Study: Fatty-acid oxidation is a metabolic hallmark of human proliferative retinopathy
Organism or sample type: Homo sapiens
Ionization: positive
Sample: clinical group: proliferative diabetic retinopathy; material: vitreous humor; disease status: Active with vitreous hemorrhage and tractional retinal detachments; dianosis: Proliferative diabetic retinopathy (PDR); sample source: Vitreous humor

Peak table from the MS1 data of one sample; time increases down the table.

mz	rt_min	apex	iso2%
167.070	2.06	3.1e5	-
379.150	2.06	3.0e5	-
305.186	2.06	3.0e5	-
229.193	2.06	3.0e5	-
281.247	2.06	2.9e5	-
105.070	2.06	2.9e5	-
83.049	2.06	2.8e5	-
245.138	2.06	2.8e5	-
159.117	2.06	2.8e5	-
221.117	2.06	2.8e5	-
113.096	2.06	2.8e5	-
113.023	2.06	2.7e5	-
359.123	2.06	2.7e5	-
180.065	2.06	2.7e5	-
194.081	2.06	2.3e5	-
199.133	2.06	2.3e5	-
295.154	2.06	2.2e5	-
265.180	2.06	2.1e5	-
198.149	2.07	1.8e6	-
118.065	2.07	1.7e6	-
302.102	2.07	9.7e5	-
198.076	2.07	9.4e5	-
186.149	2.07	8.9e5	-
167.020	2.07	8.5e5	-
107.027	2.07	8.5e5	-
99.080	2.07	7.5e5	-
210.185	2.07	6.4e5	-
251.164	2.07	6.0e5	-
212.092	2.07	6.0e5	-
512.415	2.07	5.7e5	-
241.143	2.07	5.0e5	-
216.159	2.07	4.6e5	-
429.129	2.07	4.3e5	-
153.068	2.07	4.1e5	-
168.065	2.07	4.0e5	-
196.060	2.07	3.9e5	-
556.442	2.07	3.8e5	-
363.155	2.07	3.8e5	-
247.107	2.07	3.5e5	-
628.499	2.07	3.4e5	-
230.175	2.07	3.4e5	-
152.284	2.07	3.3e5	-
128.107	2.07	3.3e5	-
124.112	2.07	3.2e5	-
191.106	2.07	3.0e5	-
507.161	2.07	2.9e5	-
150.055	2.07	2.2e5	-
177.091	2.07	2.1e5	-
185.030	2.08	8.3e5	-
216.196	2.08	7.3e5	-
108.044	2.08	5.8e5	-
159.030	2.08	4.1e5	-
356.127	2.08	3.9e5	-
161.096	2.08	3.2e5	-
138.091	2.08	2.4e5	-
207.059	2.09	6.6e5	-
230.140	2.09	4.0e5	-
283.175	2.09	3.0e5	-
244.081	2.09	2.1e5	-
130.050	2.09	1.8e5	-
72.081	2.09	1.6e5	-
225.062	2.09	1.5e5	-
206.066	2.10	9.4e5	-
182.019	2.10	4.8e5	-
113.034	2.10	4.7e5	-
229.082	2.10	4.2e5	-
174.040	2.10	3.6e5	-
192.050	2.10	3.5e5	-
550.628	2.10	3.4e5	-
682.127	2.10	3.1e5	-
258.097	2.10	2.8e5	-
160.023	2.10	2.6e5	-
148.039	2.10	2.1e5	-
200.091	2.10	1.9e5	-
138.055	2.10	1.4e5	-
82.945	2.10	1.2e5	-
145.061	2.11	6.7e5	-
141.041	2.11	4.5e5	-
239.149	2.11	4.2e5	-
189.063	2.11	2.9e5	-
146.045	2.11	2.8e5	-
262.180	2.11	2.7e5	-
184.046	2.11	2.4e5	-
210.061	2.11	2.4e5	-
157.037	2.11	1.7e5	-
216.096	2.11	1.5e5	-
119.068	2.11	1.5e5	-
199.051	2.11	1.3e5	-
216.094	2.11	1.3e5	-
224.076	2.11	1.2e5	-
257.051	2.11	1.1e5	-
131.107	2.12	1.7e6	-
141.000	2.12	1.6e6	-
274.078	2.12	9.3e5	-
232.027	2.12	8.4e5	-
239.091	2.12	2.1e5	-
214.085	2.12	2.0e5	-
118.086	2.12	1.5e5	-
461.272	2.12	1.2e5	-
80.948	2.13	2.9e5	-
128.045	2.13	2.7e5	-
127.039	2.13	2.0e5	-
215.089	2.13	1.6e5	-
246.908	2.13	1.1e5	-
174.051	2.13	1.0e6	-
144.102	2.13	2.7e5	-
232.069	2.13	2.5e5	-
250.056	2.13	2.4e5	-
233.076	2.13	1.6e5	-
217.057	2.14	3.7e5	-
340.047	2.14	2.7e5	-
188.062	2.14	1.7e5	-
188.063	2.14	1.6e5	-
444.056	2.14	1.5e5	-
104.107	2.14	1.4e5	-
231.066	2.14	1.3e5	-
231.067	2.14	1.1e5	-
338.050	2.15	3.2e5	-
336.053	2.15	1.6e5	-
177.043	2.15	1.4e5	-
179.040	2.15	1.3e5	-
229.881	2.15	1.3e5	-
342.044	2.15	1.1e5	-
452.321	2.17	1.4e5	-
123.092	2.19	7.3e5	-
307.096	2.19	1.4e5	-
85.076	2.27	3.8e5	-
81.045	2.27	2.4e5	-
371.358	2.31	2.1e5	-
264.144	2.33	2.5e5	-
85.076	2.35	6.0e5	-
81.045	2.35	2.5e5	-
111.020	2.40	1.8e5	-
453.167	2.40	1.3e5	-
120.044	2.40	2.8e5	-
285.123	2.40	1.8e5	-
371.123	2.41	1.5e6	-
195.076	2.41	1.9e5	-
631.276	2.41	1.9e5	-
237.069	2.41	1.1e5	-
158.154	2.42	9.6e5	-
74.060	2.42	4.9e5	-
389.134	2.42	1.8e5	-
85.076	2.43	8.4e5	-
81.045	2.43	4.2e5	-
548.179	2.43	3.1e5	30
110.071	2.43	2.8e5	-
244.081	2.43	2.7e5	-
226.071	2.43	1.9e5	-
251.048	2.43	1.4e5	-
298.274	2.44	1.6e6	-
375.155	2.44	1.5e6	-
154.122	2.44	1.2e6	-
336.326	2.44	6.5e5	-
232.190	2.44	5.8e5	-
185.030	2.44	5.5e5	-
599.250	2.44	5.5e5	-
183.078	2.44	5.4e5	-
373.139	2.44	5.0e5	-
539.111	2.44	4.9e5	-
494.192	2.44	3.8e5	-
200.201	2.44	3.8e5	-
473.281	2.44	3.7e5	-
317.113	2.44	3.3e5	-
450.202	2.44	3.2e5	-
464.218	2.44	2.6e5	-
432.192	2.44	2.5e5	-
627.244	2.44	2.5e5	-
512.203	2.44	2.4e5	-
480.176	2.44	2.4e5	-
526.218	2.44	2.3e5	-
184.169	2.44	2.2e5	-
182.117	2.44	2.1e5	-
155.047	2.44	2.0e5	-
436.186	2.44	1.9e5	-
263.237	2.44	1.9e5	-
641.260	2.44	1.8e5	-
611.250	2.44	1.8e5	-
363.310	2.44	1.7e5	-
482.192	2.44	1.7e5	-
274.092	2.44	1.7e5	-
203.179	2.44	1.5e5	-
355.126	2.44	1.4e5	-
380.337	2.44	1.4e5	-
333.108	2.44	1.3e5	-
343.259	2.44	1.3e5	-
498.187	2.44	1.2e5	-
186.185	2.44	1.2e5	-
237.184	2.44	1.2e5	-
510.187	2.44	1.2e5	-
339.300	2.44	1.1e5	-
597.234	2.44	1.1e5	-
254.211	2.45	1.7e6	-
280.263	2.45	1.5e6	-
302.121	2.45	1.4e6	-
329.149	2.45	1.3e6	-
95.085	2.45	1.1e6	-
242.211	2.45	1.1e6	-
179.143	2.45	1.1e6	-
372.347	2.45	1.0e6	-
250.177	2.45	8.7e5	-
229.180	2.45	8.0e5	-
151.148	2.45	7.4e5	-
272.222	2.45	6.9e5	-
161.132	2.45	6.7e5	-
240.196	2.45	6.2e5	-
283.144	2.45	5.9e5	-
273.253	2.45	5.7e5	-
133.101	2.45	5.6e5	-
258.206	2.45	5.5e5	-
347.160	2.45	5.4e5	-
354.336	2.45	5.2e5	-
121.101	2.45	5.0e5	-
97.101	2.45	4.8e5	-
81.070	2.45	4.8e5	-
268.227	2.45	4.8e5	-
389.170	2.45	4.7e5	-
115.075	2.45	4.7e5	-
111.080	2.45	4.7e5	-
391.150	2.45	4.6e5	-
129.091	2.45	4.5e5	-
296.258	2.45	4.4e5	-
294.243	2.45	4.2e5	-
243.123	2.45	4.2e5	-
615.245	2.45	4.2e5	-
229.193	2.45	4.1e5	-
135.117	2.45	4.1e5	-
331.129	2.45	4.0e5	-
496.207	2.45	4.0e5	-
482.228	2.45	3.8e5	-
149.132	2.45	3.7e5	-
83.085	2.45	3.7e5	-
239.200	2.45	3.6e5	-
447.310	2.45	3.5e5	-
365.134	2.45	3.4e5	-
123.117	2.45	3.4e5	-
418.176	2.45	3.3e5	-
165.164	2.45	3.2e5	-
352.321	2.45	3.2e5	-
172.169	2.45	3.2e5	-
475.297	2.45	3.1e5	-
196.060	2.45	3.1e5	-
151.112	2.45	3.0e5	-
178.086	2.45	3.0e5	-
345.144	2.45	2.9e5	-
166.086	2.45	2.8e5	-
480.212	2.45	2.7e5	-
350.305	2.45	2.6e5	-
313.118	2.45	2.5e5	-
377.170	2.45	2.5e5	-
438.378	2.45	2.5e5	-
343.165	2.45	2.4e5	-
266.152	2.45	2.4e5	-
541.109	2.45	2.3e5	-
437.373	2.45	2.3e5	-
255.113	2.45	2.3e5	-
228.588	2.45	2.3e5	-
510.223	2.45	2.3e5	-
297.160	2.45	2.3e5	-
221.190	2.45	2.1e5	-
377.134	2.45	2.1e5	-
137.132	2.45	2.1e5	-
181.158	2.45	2.1e5	-
370.331	2.45	2.0e5	-
297.123	2.45	2.0e5	-
452.373	2.45	1.9e5	-
93.070	2.45	1.9e5	-
266.211	2.45	1.9e5	-
156.138	2.45	1.9e5	-
328.321	2.45	1.9e5	-
111.117	2.45	1.8e5	-
113.096	2.45	1.8e5	-
183.174	2.45	1.7e5	-
540.234	2.45	1.7e5	-
182.962	2.45	1.7e5	-
225.112	2.45	1.6e5	-
284.222	2.45	1.6e5	-
397.310	2.45	1.6e5	-
210.185	2.45	1.5e5	-
310.237	2.45	1.5e5	-
317.149	2.45	1.4e5	-
508.208	2.45	1.3e5	-
462.202	2.45	1.3e5	-
210.112	2.45	1.3e5	-
452.394	2.45	1.2e5	-
335.123	2.45	1.1e5	-
197.153	2.46	1.3e6	-
208.169	2.46	1.2e6	-
180.174	2.46	6.6e5	-
289.248	2.46	3.7e5	-
251.146	2.46	3.6e5	-
300.289	2.46	3.6e5	-
468.212	2.46	3.6e5	-
253.162	2.46	3.3e5	-
144.138	2.46	3.2e5	-
227.164	2.46	3.2e5	-
245.175	2.46	3.1e5	-
195.138	2.46	3.0e5	-
163.148	2.46	3.0e5	-
224.092	2.46	2.9e5	-
581.239	2.46	2.6e5	-
464.181	2.46	2.6e5	-
215.164	2.46	2.2e5	-
266.172	2.46	2.1e5	-
173.132	2.46	2.0e5	-
645.291	2.46	1.5e5	-
105.070	2.46	1.4e5	-
429.129	2.46	1.3e5	-
276.232	2.46	1.2e5	-
330.157	2.47	1.5e6	-
165.127	2.47	6.2e5	-
147.117	2.47	5.6e5	-
153.054	2.47	3.2e5	-
85.065	2.47	3.1e5	-
613.265	2.47	2.9e5	-
191.143	2.47	2.0e5	-
475.171	2.47	1.9e5	-
116.107	2.47	1.4e5	-
183.138	2.47	8.4e5	-
229.141	2.47	5.3e5	-
230.175	2.47	4.1e5	-
224.185	2.47	3.2e5	-
228.159	2.47	1.4e5	-
201.148	2.47	1.3e5	-
177.127	2.47	1.2e5	-
474.163	2.47	1.2e5	-
218.154	2.48	5.4e5	-
145.061	2.48	5.4e5	-
182.019	2.48	3.3e5	-
232.069	2.48	2.6e5	-
252.217	2.48	1.7e5	-
80.049	2.48	1.4e5	-
182.154	2.48	1.3e5	-
206.066	2.48	1.2e5	-
186.149	2.49	7.4e5	-
117.091	2.49	5.8e5	-
189.148	2.49	3.2e5	-
169.122	2.49	2.7e5	-
210.149	2.49	2.2e5	-
189.063	2.49	1.9e5	-
163.112	2.49	1.3e5	-
174.051	2.50	1.2e6	-
283.108	2.50	2.9e5	-
175.133	2.50	1.7e5	-
232.064	2.50	1.6e5	-
245.115	2.50	1.4e5	-
123.080	2.51	4.6e5	-
124.076	2.51	3.7e5	-
181.122	2.51	2.6e5	-
274.078	2.52	1.5e6	-
217.057	2.52	4.6e5	-
216.159	2.52	3.6e5	-
128.045	2.52	3.1e5	-
160.097	2.52	2.2e5	-
203.077	2.52	1.7e5	-
139.075	2.53	7.8e5	-
128.107	2.53	2.2e5	-
176.128	2.53	2.1e5	-
170.154	2.53	1.3e5	-
257.051	2.53	1.3e5	-
180.138	2.53	1.3e5	-
209.038	2.54	1.7e5	-
356.127	2.55	5.3e5	-
212.092	2.55	4.7e5	-
242.175	2.55	2.3e5	-
153.127	2.55	1.2e5	-
205.043	2.56	3.2e5	-
138.091	2.56	2.1e5	-
137.096	2.58	1.1e6	-
173.117	2.58	1.0e6	-
127.112	2.58	3.0e5	-
194.115	2.58	1.7e5	-
71.049	2.58	1.5e5	-
424.363	2.58	1.2e5	-
119.085	2.59	7.8e5	-
180.102	2.59	1.2e5	-
102.091	2.60	3.0e5	-
223.053	2.60	2.4e5	-
151.050	2.60	2.3e5	-
206.051	2.60	1.8e5	-
181.053	2.60	4.7e5	-
305.186	2.60	1.3e5	-
184.133	2.61	3.5e5	-
89.071	2.61	1.1e5	-
184.046	2.62	1.8e6	-
207.059	2.62	1.7e6	4
163.042	2.62	1.9e5	-
260.113	2.62	1.6e5	-
180.065	2.63	6.8e5	-
507.161	2.63	2.8e5	-
167.020	2.63	2.2e5	-
363.155	2.63	1.6e5	-
381.311	2.64	1.4e5	-
240.159	2.64	1.2e5	-
105.033	2.66	7.3e5	-
130.065	2.66	1.5e5	-
123.080	2.67	3.6e5	-
475.135	2.67	2.2e5	-
216.196	2.68	1.7e6	-
196.060	2.68	3.6e5	-
